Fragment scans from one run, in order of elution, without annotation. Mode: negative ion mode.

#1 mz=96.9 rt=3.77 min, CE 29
{"ms2": [[52.8,3],[96.7,100]]}

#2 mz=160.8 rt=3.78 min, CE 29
{"ms2": [[58.7,11],[72.7,22],[82.9,9],[84.8,10],[88.9,14],[96.8,11],[100.9,21],[112.8,18],[114.7,11],[116.8,100],[130.9,38],[132.8,46],[142.8,14],[161.0,14]]}

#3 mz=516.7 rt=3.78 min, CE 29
{"ms2": [[173.0,3],[176.8,1],[178.9,1],[190.9,5],[214.9,11],[307.5,2],[308.3,1],[337.1,25],[343.2,1],[351.0,100],[351.9,5],[353.0,3],[499.3,1]]}

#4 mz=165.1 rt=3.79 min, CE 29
{"ms2": [[73.8,25],[74.8,22],[93.0,13],[100.9,13],[101.8,17],[102.8,11],[120.9,27],[132.9,22],[136.0,35],[136.9,86],[147.0,100],[147.9,15],[148.9,54],[164.8,43]]}

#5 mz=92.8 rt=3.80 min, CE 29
{"ms2": [[61.9,1],[92.8,100]]}

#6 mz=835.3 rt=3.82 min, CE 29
{"ms2": [[712.4,2],[771.5,20],[772.5,3],[803.4,100],[804.3,11]]}

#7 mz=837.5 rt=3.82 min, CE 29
{"ms2": [[712.5,2],[771.6,14],[772.5,8],[773.6,2],[803.4,100],[804.4,42],[805.4,11]]}

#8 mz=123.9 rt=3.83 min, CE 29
{"ms2": [[59.7,7],[61.7,100],[78.9,8],[79.7,55],[90.8,9],[93.0,1],[97.2,2],[103.8,4],[104.8,8],[123.8,72]]}

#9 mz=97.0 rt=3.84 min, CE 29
{"ms2": [[52.8,3],[96.8,100]]}

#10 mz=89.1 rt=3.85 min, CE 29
{"ms2": [[74.9,1],[88.8,100]]}

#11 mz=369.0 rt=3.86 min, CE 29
{"ms2": [[112.9,7],[118.8,6],[124.8,2],[131.0,4],[142.9,12],[148.9,2],[160.8,13],[178.9,100]]}

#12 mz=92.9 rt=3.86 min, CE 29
{"ms2": [[73.0,1],[92.8,100]]}

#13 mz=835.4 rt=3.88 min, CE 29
{"ms2": [[712.3,5],[713.4,2],[727.5,5],[728.5,2],[759.4,1],[771.4,33],[772.5,13],[803.4,100],[804.4,33]]}

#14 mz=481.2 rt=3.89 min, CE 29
{"ms2": [[154.8,1],[172.9,100],[173.9,3],[176.9,3],[178.0,3],[179.0,1],[231.1,4],[274.9,14],[276.0,1],[307.2,34],[308.3,3],[449.2,52],[450.2,5]]}

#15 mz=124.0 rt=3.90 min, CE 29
{"ms2": [[59.8,6],[61.6,100],[79.2,42],[79.9,42],[80.9,1],[90.8,2],[104.8,8],[123.8,51]]}

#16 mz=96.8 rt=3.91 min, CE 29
{"ms2": [[52.7,3],[96.6,100]]}

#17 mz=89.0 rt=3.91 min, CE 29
{"ms2": [[87.9,15],[88.8,100]]}

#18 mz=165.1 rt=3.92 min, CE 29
{"ms2": [[73.8,21],[74.9,21],[92.8,19],[100.8,14],[101.9,14],[102.9,11],[120.8,20],[132.9,23],[135.9,24],[136.8,100],[146.9,88],[147.9,11],[148.9,54],[164.9,34]]}

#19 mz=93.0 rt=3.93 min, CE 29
{"ms2": [[76.9,1],[92.8,100]]}

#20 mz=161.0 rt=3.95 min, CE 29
{"ms2": [[58.7,14],[72.8,36],[84.8,13],[88.9,15],[96.7,21],[100.8,37],[112.9,32],[114.9,12],[116.7,100],[129.9,14],[130.9,59],[132.9,66],[142.9,17],[160.8,30]]}

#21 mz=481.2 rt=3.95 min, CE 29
{"ms2": [[172.9,4],[177.0,2],[177.9,1],[231.0,2],[274.9,7],[307.2,7],[449.2,100],[450.2,9]]}

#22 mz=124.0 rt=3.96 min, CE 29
{"ms2": [[59.8,8],[61.7,100],[79.6,85],[80.9,3],[90.7,7],[96.8,4],[104.9,12],[123.9,88]]}

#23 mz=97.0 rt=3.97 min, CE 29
{"ms2": [[52.7,3],[96.7,100]]}

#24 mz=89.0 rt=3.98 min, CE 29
{"ms2": [[70.9,1],[88.8,100]]}

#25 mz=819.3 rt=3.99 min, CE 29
{"ms2": [[257.1,5],[301.1,9],[337.2,4],[517.2,100],[518.3,13],[696.4,6],[697.4,4],[743.5,3],[747.3,2],[775.4,14],[776.5,4],[787.3,24],[788.3,6],[801.5,1]]}

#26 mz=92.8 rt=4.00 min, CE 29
{"ms2": [[91.8,10],[92.8,100]]}

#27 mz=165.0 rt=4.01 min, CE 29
{"ms2": [[73.8,26],[74.9,19],[92.8,16],[100.8,16],[101.8,29],[118.9,12],[120.8,21],[132.9,36],[136.1,41],[137.0,91],[146.9,100],[147.9,15],[148.9,79],[164.9,51]]}

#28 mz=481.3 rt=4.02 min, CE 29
{"ms2": [[173.0,2],[449.1,100],[450.2,11]]}

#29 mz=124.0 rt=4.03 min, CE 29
{"ms2": [[58.6,3],[59.8,16],[61.7,90],[79.2,16],[79.8,66],[90.8,8],[96.8,3],[103.8,3],[104.9,14],[123.9,100]]}

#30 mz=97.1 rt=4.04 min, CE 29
{"ms2": [[52.7,100],[66.9,2]]}

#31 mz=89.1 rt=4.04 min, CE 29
{"ms2": [[87.8,15],[88.8,100]]}

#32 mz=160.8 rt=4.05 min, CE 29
{"ms2": [[58.8,12],[72.8,19],[82.9,9],[84.7,8],[88.8,18],[96.9,14],[100.7,27],[112.8,23],[114.8,11],[116.8,100],[130.9,57],[132.8,61],[142.9,16],[161.0,19]]}

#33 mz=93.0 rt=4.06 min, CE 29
{"ms2": [[73.9,1],[92.8,100]]}

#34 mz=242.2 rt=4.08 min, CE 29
{"ms2": [[181.1,62],[182.1,7],[225.0,100],[226.0,13]]}

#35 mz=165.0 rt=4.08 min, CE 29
{"ms2": [[73.8,22],[74.8,24],[92.7,21],[100.8,17],[101.8,16],[120.8,27],[132.1,13],[133.0,32],[135.8,24],[136.9,100],[146.4,17],[147.0,89],[149.0,70],[165.0,42]]}

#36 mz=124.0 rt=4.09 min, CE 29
{"ms2": [[59.8,8],[61.7,100],[78.5,4],[79.5,81],[90.8,8],[91.9,3],[95.9,1],[97.0,3],[103.8,3],[104.8,6],[105.8,4],[110.0,1],[123.8,78]]}

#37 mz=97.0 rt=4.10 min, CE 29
{"ms2": [[52.6,4],[96.7,100]]}

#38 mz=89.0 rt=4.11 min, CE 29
{"ms2": [[87.8,16],[88.8,100]]}

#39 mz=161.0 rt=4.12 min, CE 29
{"ms2": [[58.8,13],[72.7,17],[82.8,10],[88.6,15],[96.8,22],[100.8,38],[112.8,27],[114.8,9],[116.7,100],[130.8,42],[132.3,11],[132.9,58],[143.0,13],[161.0,29]]}

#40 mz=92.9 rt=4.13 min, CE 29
{"ms2": [[59.9,1],[92.7,100]]}

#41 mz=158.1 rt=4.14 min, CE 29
{"ms2": [[157.0,5],[158.0,100]]}

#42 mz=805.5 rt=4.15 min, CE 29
{"ms2": [[682.4,4],[773.5,100],[774.4,22]]}

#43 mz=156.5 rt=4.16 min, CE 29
{"ms2": [[156.1,100]]}

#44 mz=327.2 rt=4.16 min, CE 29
{"ms2": [[171.1,20],[193.2,4],[209.1,16],[211.2,46],[212.2,4],[221.0,15],[229.1,100],[230.2,10],[239.1,15],[247.3,6],[273.1,5],[291.3,53],[292.2,7],[309.3,19]]}

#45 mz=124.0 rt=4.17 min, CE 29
{"ms2": [[59.9,8],[61.9,12],[79.2,7],[79.8,12],[90.7,6],[104.7,8],[124.0,100]]}

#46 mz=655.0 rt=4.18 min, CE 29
{"ms2": [[211.0,1],[229.2,1],[327.3,100],[623.3,1],[637.2,3]]}

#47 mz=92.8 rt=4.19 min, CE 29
{"ms2": [[91.9,14],[92.9,100]]}

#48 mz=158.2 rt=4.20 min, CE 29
{"ms2": [[157.2,16],[158.1,100]]}

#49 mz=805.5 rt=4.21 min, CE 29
{"ms2": [[606.5,3],[650.2,4],[651.5,2],[682.3,7],[683.4,3],[687.2,2],[688.4,1],[728.4,4],[729.4,14],[730.3,6],[760.5,3],[772.3,33],[773.4,100],[774.4,38]]}

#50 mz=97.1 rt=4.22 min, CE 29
{"ms2": [[52.8,100]]}

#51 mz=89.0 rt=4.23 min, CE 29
{"ms2": [[87.9,19],[88.8,100]]}

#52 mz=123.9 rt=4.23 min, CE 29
{"ms2": [[59.8,5],[61.8,76],[79.5,62],[90.6,8],[91.8,4],[94.9,2],[104.9,8],[123.8,100]]}

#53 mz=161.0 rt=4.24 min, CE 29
{"ms2": [[58.7,13],[72.8,27],[88.8,20],[96.8,14],[100.7,30],[112.9,18],[114.7,15],[116.0,9],[116.7,100],[129.9,16],[130.9,54],[132.9,52],[142.9,19],[160.9,46]]}

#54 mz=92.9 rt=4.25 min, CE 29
{"ms2": [[74.0,1],[90.0,1],[92.8,100]]}

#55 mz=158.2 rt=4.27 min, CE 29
{"ms2": [[157.2,16],[158.1,100]]}

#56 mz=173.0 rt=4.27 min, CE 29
{"ms2": [[111.0,3],[126.9,100],[128.0,10],[128.9,6],[154.0,20],[155.0,7],[155.9,1],[173.0,90]]}

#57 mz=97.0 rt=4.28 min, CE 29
{"ms2": [[52.7,3],[96.7,100]]}

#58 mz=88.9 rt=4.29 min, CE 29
{"ms2": [[58.9,1],[88.8,100]]}

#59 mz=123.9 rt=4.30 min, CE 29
{"ms2": [[59.7,4],[61.7,80],[78.8,7],[79.6,82],[90.9,4],[93.0,2],[95.9,1],[96.9,1],[104.7,10],[123.9,100]]}

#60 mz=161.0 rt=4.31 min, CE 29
{"ms2": [[58.8,15],[72.8,39],[84.8,22],[88.9,19],[100.9,39],[112.9,35],[114.8,17],[116.1,21],[116.9,100],[129.8,15],[130.9,92],[132.8,82],[143.0,19],[160.9,20]]}

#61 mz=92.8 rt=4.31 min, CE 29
{"ms2": [[91.7,11],[92.9,100]]}

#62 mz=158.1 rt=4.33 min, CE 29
{"ms2": [[157.0,18],[158.0,100]]}

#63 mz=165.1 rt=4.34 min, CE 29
{"ms2": [[73.9,15],[74.8,21],[92.9,15],[100.7,23],[101.7,23],[120.9,22],[132.8,38],[134.0,16],[135.8,27],[137.0,100],[146.9,86],[147.9,15],[148.8,62],[164.9,36]]}

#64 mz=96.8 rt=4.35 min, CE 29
{"ms2": [[52.0,1],[52.7,3],[63.9,1],[96.7,100]]}

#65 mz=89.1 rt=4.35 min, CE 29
{"ms2": [[87.8,17],[88.8,100]]}

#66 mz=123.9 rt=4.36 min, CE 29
{"ms2": [[59.7,5],[61.8,64],[77.9,2],[78.7,5],[79.7,52],[80.9,2],[90.8,10],[95.0,2],[104.0,5],[104.9,12],[105.8,7],[123.9,100]]}

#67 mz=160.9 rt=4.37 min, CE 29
{"ms2": [[58.8,10],[72.8,21],[82.8,13],[88.7,16],[96.8,17],[100.9,33],[112.8,29],[114.9,10],[116.8,100],[129.8,10],[130.9,49],[132.8,46],[142.9,17],[161.1,19]]}

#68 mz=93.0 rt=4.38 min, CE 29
{"ms2": [[92.0,10],[92.8,100]]}

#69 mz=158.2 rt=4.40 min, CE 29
{"ms2": [[112.9,1],[158.1,100]]}

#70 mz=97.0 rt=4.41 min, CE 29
{"ms2": [[52.8,3],[79.0,1],[96.6,100]]}

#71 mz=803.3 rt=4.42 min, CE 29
{"ms2": [[727.4,2],[771.5,100],[772.4,6]]}

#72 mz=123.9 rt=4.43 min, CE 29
{"ms2": [[58.7,4],[59.8,10],[61.7,50],[79.2,9],[79.8,37],[90.8,6],[91.7,3],[97.0,3],[104.9,10],[107.0,1],[123.8,100]]}

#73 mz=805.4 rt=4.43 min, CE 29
{"ms2": [[728.5,2],[771.4,46],[772.5,100],[773.4,26],[774.6,1]]}

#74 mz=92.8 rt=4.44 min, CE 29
{"ms2": [[73.9,1],[92.8,100]]}

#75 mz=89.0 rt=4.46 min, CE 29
{"ms2": [[76.0,1],[88.7,100]]}

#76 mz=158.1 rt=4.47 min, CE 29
{"ms2": [[157.1,27],[158.1,100]]}

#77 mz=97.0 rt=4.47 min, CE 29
{"ms2": [[52.7,2],[96.7,100]]}

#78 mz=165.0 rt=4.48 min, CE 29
{"ms2": [[73.8,20],[75.0,17],[92.8,16],[100.7,18],[101.9,36],[120.7,19],[132.4,16],[133.1,30],[135.9,18],[137.0,100],[146.9,71],[148.1,14],[148.9,60],[165.0,25]]}

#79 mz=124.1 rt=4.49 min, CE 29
{"ms2": [[59.6,6],[61.7,46],[67.1,1],[77.0,2],[79.0,11],[79.7,40],[80.8,6],[90.8,6],[92.8,3],[96.9,5],[103.8,3],[104.9,16],[106.8,2],[123.9,100]]}

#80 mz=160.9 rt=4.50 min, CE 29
{"ms2": [[58.8,13],[72.8,39],[82.8,15],[88.8,26],[96.8,21],[100.8,36],[112.8,21],[114.8,13],[116.8,100],[129.9,13],[130.9,57],[132.8,61],[143.0,12],[161.0,28]]}

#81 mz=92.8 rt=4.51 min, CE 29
{"ms2": [[61.0,1],[73.9,1],[92.8,100]]}

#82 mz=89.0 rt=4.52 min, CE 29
{"ms2": [[87.8,16],[88.8,100]]}

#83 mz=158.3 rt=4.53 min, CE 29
{"ms2": [[114.9,1],[128.9,1],[158.1,100]]}

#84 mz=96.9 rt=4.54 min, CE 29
{"ms2": [[52.7,3],[96.8,100]]}

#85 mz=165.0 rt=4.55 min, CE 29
{"ms2": [[73.7,20],[74.8,20],[92.7,17],[100.9,20],[101.9,13],[120.9,18],[131.8,13],[132.9,35],[135.8,24],[136.9,100],[147.0,63],[148.9,54],[149.9,12],[165.0,36]]}

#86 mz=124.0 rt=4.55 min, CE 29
{"ms2": [[59.8,12],[61.1,4],[61.7,72],[79.1,7],[79.7,47],[90.9,6],[95.0,2],[96.2,7],[96.9,5],[104.8,10],[107.9,2],[123.9,100]]}

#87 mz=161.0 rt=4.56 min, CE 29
{"ms2": [[72.8,23],[82.8,13],[88.8,21],[96.7,16],[98.8,11],[100.9,42],[112.8,39],[114.8,15],[116.7,100],[129.8,15],[130.9,60],[132.7,54],[142.9,19],[161.0,21]]}

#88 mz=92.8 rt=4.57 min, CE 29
{"ms2": [[60.9,1],[74.0,1],[92.7,100]]}

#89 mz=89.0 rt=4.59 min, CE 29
{"ms2": [[70.9,1],[88.8,100]]}

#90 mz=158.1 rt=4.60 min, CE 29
{"ms2": [[113.9,1],[129.0,1],[139.0,1],[158.1,100]]}

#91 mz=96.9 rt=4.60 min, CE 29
{"ms2": [[52.7,3],[96.8,100]]}

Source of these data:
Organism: Nicotiana tabacum
Preparation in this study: Lyophilized leaf (6 mg) extracted in methanol with recovery standards on a MicroLab STAR system; split for LC and GC. LC-MS on Thermo LTQ in positive and negative ion modes.
Sample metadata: material: leaf; method: LC-MS negative ion mode, Thermo LTQ; strain: White Burley
Data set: M-CMV infected Nicotiana tabacum
